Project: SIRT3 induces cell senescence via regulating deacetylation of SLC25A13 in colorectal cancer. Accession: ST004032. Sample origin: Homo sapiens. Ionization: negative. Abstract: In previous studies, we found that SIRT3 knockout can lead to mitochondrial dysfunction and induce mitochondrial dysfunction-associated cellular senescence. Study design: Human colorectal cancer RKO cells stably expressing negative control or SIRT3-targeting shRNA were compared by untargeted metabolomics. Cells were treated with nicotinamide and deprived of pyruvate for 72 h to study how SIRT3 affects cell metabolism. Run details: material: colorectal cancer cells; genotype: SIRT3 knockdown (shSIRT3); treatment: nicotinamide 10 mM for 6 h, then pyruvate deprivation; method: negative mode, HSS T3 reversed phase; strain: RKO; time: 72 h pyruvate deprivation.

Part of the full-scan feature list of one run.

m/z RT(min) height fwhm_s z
703.2085 9.42 3.4e5 5 1
681.2970 9.42 2.9e5 5 -
475.1187 9.42 2.9e5 5 -
345.1837 9.42 2.8e5 6 -
406.0273 9.42 2.5e5 6 -
406.1425 9.42 2.5e5 6 -
204.0650 9.42 2.4e5 4 -
162.0655 9.42 2.4e5 85 -
160.0498 9.42 2.4e5 55 -
474.1101 9.42 2.3e5 5 -
181.0701 9.42 2.0e5 176 -
429.1132 9.42 1.8e5 4 -
345.1111 9.44 7.2e5 4 -
496.0225 9.44 4.9e5 6 -
542.2158 9.44 2.9e5 4 -
164.0335 9.44 2.4e5 9 -
492.0280 9.44 2.1e5 8 -
189.1116 9.45 8.6e5 7 -
187.9402 9.45 5.1e5 131 -
618.3040 9.45 4.6e5 6 -
303.1371 9.45 4.1e5 4 -
248.9206 9.45 2.8e5 88 -
257.0952 9.45 2.8e5 5 -
422.1372 9.45 1.9e5 4 -
244.0272 9.47 3.8e5 9 -
389.0021 9.47 3.6e5 4 -
332.2177 9.47 3.5e5 4 -
309.0593 9.47 3.1e5 4 -
387.0017 9.47 2.8e5 4 -
196.0600 9.47 2.1e5 6 -
149.0590 9.47 1.9e5 7 -
291.0722 9.47 1.7e5 4 -
448.1529 9.49 3.8e5 5 -
573.2936 9.49 3.0e5 6 -
1038.0178 9.51 7.7e5 4 2
125.0953 9.51 4.2e5 5 -
568.3330 9.51 2.9e5 5 -
157.0852 9.51 2.8e5 30 -
332.0186 9.51 2.0e5 5 -
209.0779 9.52 5.6e5 5 -
